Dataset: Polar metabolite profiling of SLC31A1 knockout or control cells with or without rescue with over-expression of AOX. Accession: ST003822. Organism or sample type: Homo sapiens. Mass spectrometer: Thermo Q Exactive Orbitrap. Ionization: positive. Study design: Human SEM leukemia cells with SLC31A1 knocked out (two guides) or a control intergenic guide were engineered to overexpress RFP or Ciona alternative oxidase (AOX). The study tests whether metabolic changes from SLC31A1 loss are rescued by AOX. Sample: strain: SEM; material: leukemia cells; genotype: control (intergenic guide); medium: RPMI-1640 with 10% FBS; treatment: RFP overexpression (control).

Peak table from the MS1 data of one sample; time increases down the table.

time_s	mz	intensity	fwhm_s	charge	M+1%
530	394.077	2.2e5	19	-	-
530	312.092	2.0e5	39	-	-
530	248.035	1.9e5	10	-	-
530	249.060	1.8e5	19	-	-
530	273.072	1.4e5	12	-	-
530	176.055	1.2e5	18	-	-
530	405.207	1.1e5	10	-	-
530	159.029	1.1e5	15	-	-
530	491.100	1.0e5	18	-	-
530	758.074	9.0e4	9	-	-
530	111.008	7.1e4	16	-	-
530	207.061	6.8e4	13	-	-
530	227.103	6.4e4	12	-	-
530	139.039	5.8e4	16	-	-
531	97.028	3.3e5	12	-	-
531	72.081	2.8e5	13	-	-
531	255.017	2.4e5	12	-	-
531	306.081	2.0e5	18	-	-
531	279.070	1.7e5	19	-	-
531	430.063	1.4e5	18	-	-
531	303.069	1.3e5	21	-	-
531	460.053	1.2e5	33	-	-
531	486.144	1.2e5	12	-	-
531	97.027	1.1e5	21	-	-
531	202.035	1.0e5	13	-	-
531	398.015	9.6e4	21	-	-
531	531.092	9.3e4	16	-	-
531	205.082	7.8e4	16	-	-
531	470.075	7.7e4	7	-	-
531	366.101	7.4e4	22	-	-
531	199.060	6.7e4	12	-	-
531	143.045	6.1e4	10	-	-
531	558.163	5.7e4	13	-	-
533	288.069	3.5e5	13	-	-
533	276.998	1.6e5	16	-	-
533	408.112	1.6e5	34	-	-
533	113.023	1.4e5	21	-	-
533	435.018	1.4e5	18	-	-
533	92.016	1.3e5	12	-	-
533	197.056	1.3e5	18	-	-
533	338.085	1.1e5	21	-	-
533	112.023	1.1e5	15	-	-
533	184.060	1.1e5	15	-	-
533	387.089	8.5e4	7	-	-
533	366.065	8.3e4	12	-	-
533	377.028	7.5e4	18	-	-
533	171.055	6.9e4	6	-	-
533	447.073	6.7e4	10	-	-
534	146.980	1.4e5	46	-	-
534	567.051	1.2e5	21	-	-
534	98.984	1.2e5	9	-	-
534	154.050	1.0e5	12	-	-
534	508.053	1.0e5	18	-	-
534	381.101	7.0e4	16	-	-
534	229.118	6.7e4	12	-	-
536	442.117	1.4e5	16	-	-
536	327.070	1.4e5	31	-	-
536	424.107	1.3e5	24	-	-
536	308.097	9.5e4	44	-	-
536	743.085	9.2e4	7	-	-
536	393.081	8.6e4	16	-	-
537	347.058	2.0e5	37	-	-
537	370.051	2.0e5	10	-	-
537	375.039	1.8e5	25	-	-
537	85.028	1.6e5	18	-	-
537	507.126	1.5e5	13	-	-
537	155.034	8.9e4	13	-	-
537	417.066	6.9e4	27	-	-
539	158.154	3.6e5	18	-	-
539	112.039	1.6e5	30	-	-
539	414.123	1.5e5	36	-	-
539	178.123	1.0e5	15	-	-
539	161.165	1.0e5	7	-	-
539	415.097	7.7e4	37	-	-
539	277.074	7.4e4	19	-	-
539	480.133	7.1e4	31	-	-
539	293.106	6.8e4	16	-	-
540	693.130	1.5e5	34	-	-
540	391.017	1.2e5	22	-	-
540	190.119	1.1e5	12	-	-
540	96.044	1.1e5	40	-	-
540	200.068	8.3e4	15	-	-
540	132.102	7.9e4	10	-	-
540	393.115	6.7e4	12	-	-
542	428.138	2.7e5	34	-	-
542	147.125	2.7e5	16	-	-
542	848.126	2.3e5	12	-	-
542	85.052	2.2e5	13	-	-
542	73.790	2.1e5	10	-	-
542	416.066	1.4e5	31	-	-
542	789.124	1.3e5	12	-	-
542	449.068	9.0e4	33	-	-
542	381.112	8.1e4	27	-	-
542	235.092	7.4e4	16	-	-
543	492.114	2.3e5	13	-	-
543	225.039	1.2e5	13	-	-
543	211.071	6.6e4	24	-	-
543	168.085	6.3e4	13	-	-
545	157.061	3.5e5	12	-	-
545	155.043	2.6e5	12	-	-
